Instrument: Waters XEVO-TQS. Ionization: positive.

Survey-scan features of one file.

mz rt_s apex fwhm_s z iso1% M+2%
149.996 1125 1.3e7 193 - - -
123.747 1125 9.9e6 269 - - -
136.104 1129 4.3e7 171 - - -
135.847 1129 4.1e7 171 - - -
135.655 1129 3.1e7 165 - - -
150.125 1129 1.4e7 247 - - -
150.189 1129 1.3e7 215 - - -
246.796 1129 9.2e6 256 - - -
305.372 1129 8.3e6 367 - - -
304.732 1129 7.3e6 307 - - -
132.134 1129 7.2e6 184 - - -
278.741 1129 6.4e6 206 - - -
312.222 1129 6.2e6 136 - - -
136.424 1132 1.5e7 139 - - -
150.445 1132 6.5e6 133 - - -
124.131 1135 1.3e7 294 - - -
150.381 1135 9.3e6 218 - - -
312.030 1135 6.5e6 60 - - -
125.156 1135 6.3e6 215 - - -
312.158 1135 6.2e6 202 - - -
124.195 1141 1.2e7 266 - - -
131.814 1141 6.2e6 174 - - -
782.701 1144 9.7e6 253 - - -
247.180 1144 9.6e6 285 - - -
247.308 1144 9.6e6 259 - - -
226.117 1144 7.9e6 256 - - -
149.868 1148 1.3e7 221 - - -
124.259 1148 1.2e7 275 - - -
150.253 1148 1.2e7 212 - - -
783.469 1148 6.1e6 221 - - -
149.676 1151 8.7e6 202 - - -
149.612 1151 6.4e6 108 - - -
131.942 1151 6.3e6 196 - - -
123.939 1154 1.2e7 291 - - -
225.989 1160 7.6e6 313 - - -
247.116 1163 1.1e7 288 - - -
226.181 1163 7.8e6 209 - - -
279.125 1163 7.2e6 247 - - -
149.804 1166 1.1e7 202 - - -
246.604 1182 6.7e6 209 - - -
278.933 1182 6.6e6 259 - - -
225.861 1185 7.9e6 278 - - -
360.682 1185 6.6e6 225 - - -
154.926 1189 7.1e6 70 - - -
312.094 1189 6.3e6 174 - - -
125.092 1192 6.5e6 209 - - -
154.990 1198 6.6e6 60 - - -
122.211 1198 6.6e6 199 - - -
125.220 1198 6.1e6 196 - - -
124.323 1211 1.1e7 275 - - -
146.923 1211 7.2e6 190 - - -
124.003 1214 1.3e7 256 - - -
124.067 1214 1.3e7 301 - - -
122.082 1214 7.3e6 41 - - -
226.053 1217 8.1e6 263 - - -
81.235 1220 1.1e7 111 - - -
81.107 1220 1.0e7 114 - - -
146.731 1220 7.4e6 95 - - -
124.387 1220 7.3e6 231 - - -
226.245 1220 7.1e6 199 - - -
140.841 1220 6.5e6 269 - - -
145.323 1220 6.2e6 104 - - -
123.811 1223 1.1e7 282 - - -
223.172 1223 8.8e6 22 - - -
123.683 1227 7.8e6 278 - - -
228.230 1227 6.5e6 136 - - -
251.597 1227 6.3e6 76 - - -
81.619 1233 1.2e7 111 - - -
146.859 1233 9.0e6 165 - - -
146.987 1233 7.3e6 155 - - -
163.185 1233 7.2e6 76 - - -
162.865 1236 6.9e6 278 - - -
146.667 1236 6.8e6 146 - - -
162.993 1239 6.8e6 155 - - -
158.896 1239 6.7e6 60 - - -
187.065 1239 6.3e6 32 - - -
222.788 1239 6.2e6 133 - - -
162.737 1242 6.9e6 142 - - -
144.491 1242 6.3e6 85 - - -
144.875 1246 1.6e7 177 - - -
144.811 1246 1.4e7 206 - - -
81.747 1246 1.3e7 104 - - -
81.299 1246 1.2e7 95 - - -
81.171 1246 1.0e7 108 - - -
223.237 1246 6.9e6 25 - - -
209.280 1246 6.6e6 38 - - -
81.363 1249 1.3e7 104 - - -
81.491 1249 1.3e7 89 - - -
81.555 1249 1.2e7 117 - - -
122.018 1249 7.3e6 174 - - -
90.647 1249 7.1e6 35 - - -
203.902 1249 6.8e6 142 - - -
202.750 1249 6.8e6 139 - - -
81.683 1252 1.5e7 98 - - -
145.259 1252 9.7e6 196 - - -
147.115 1252 7.1e6 187 - - -
147.051 1252 7.0e6 228 - - -
158.960 1252 6.9e6 130 - - -
202.942 1252 6.8e6 171 - - -
81.811 1255 8.8e6 120 - - -
203.838 1255 7.7e6 161 - - -
155.054 1255 7.0e6 190 - - -
204.030 1255 6.8e6 38 - - -
146.795 1255 6.4e6 136 - - -
304.924 1258 7.7e6 339 - - -
321.632 1258 7.3e6 244 - - -
167.282 1258 6.8e6 79 - - -
203.006 1261 8.5e6 263 - - -
142.890 1261 6.6e6 41 - - -
185.977 1265 7.7e6 146 - - -
138.600 1265 6.8e6 70 - - -
322.144 1265 6.3e6 193 - - -
199.549 1265 6.3e6 41 - - -
159.536 1268 8.0e6 253 - - -
97.945 1268 7.1e6 199 - - -
97.817 1268 6.5e6 114 - - -
147.179 1268 6.3e6 101 - - -
81.427 1271 1.2e7 111 - - -
158.447 1271 6.5e6 76 - - -
203.198 1271 6.2e6 136 - - -
186.937 1271 6.2e6 60 - - -
202.302 1274 8.9e6 304 - - -
227.910 1274 7.0e6 35 - - -
140.713 1274 6.7e6 38 - - -
203.966 1274 6.6e6 165 - - -
203.774 1274 6.5e6 95 - - -
159.024 1274 6.2e6 142 - - -
204.095 1277 8.0e6 199 - - -
142.314 1277 7.2e6 193 - - -
97.881 1277 6.9e6 136 - - -
202.878 1277 6.8e6 234 - - -
164.593 1277 6.7e6 114 - - -
139.305 1280 7.9e6 256 - - -
201.598 1280 7.5e6 247 - - -
163.121 1280 6.6e6 146 - - -
98.202 1284 7.0e6 184 - - -
145.323 1284 6.6e6 32 - - -
204.159 1284 6.6e6 73 - - -
98.138 1287 7.7e6 231 - - -
143.018 1287 7.5e6 22 - - -
98.009 1293 8.2e6 250 - - -
158.832 1293 6.6e6 171 - - -
98.266 1293 6.5e6 35 - - -
201.406 1296 6.9e6 104 - - -
360.682 1299 6.4e6 38 - - -
97.753 1303 6.9e6 98 - - -
247.052 1303 6.6e6 35 - - -
141.225 1312 6.4e6 22 - - -
140.713 1315 7.0e6 165 - - -
202.814 1331 7.1e6 155 - - -
145.323 1331 6.6e6 25 - - -
305.436 1331 6.3e6 47 - - -
204.159 1331 6.3e6 70 - - -
201.534 1347 6.5e6 180 - - -
201.406 1350 6.3e6 70 - - -
225.221 1360 6.3e6 54 - - -
158.896 1366 6.4e6 47 - - -
122.211 1375 6.3e6 25 - - -
227.718 1426 6.4e6 47 - - -
167.410 1458 6.3e6 28 - - -
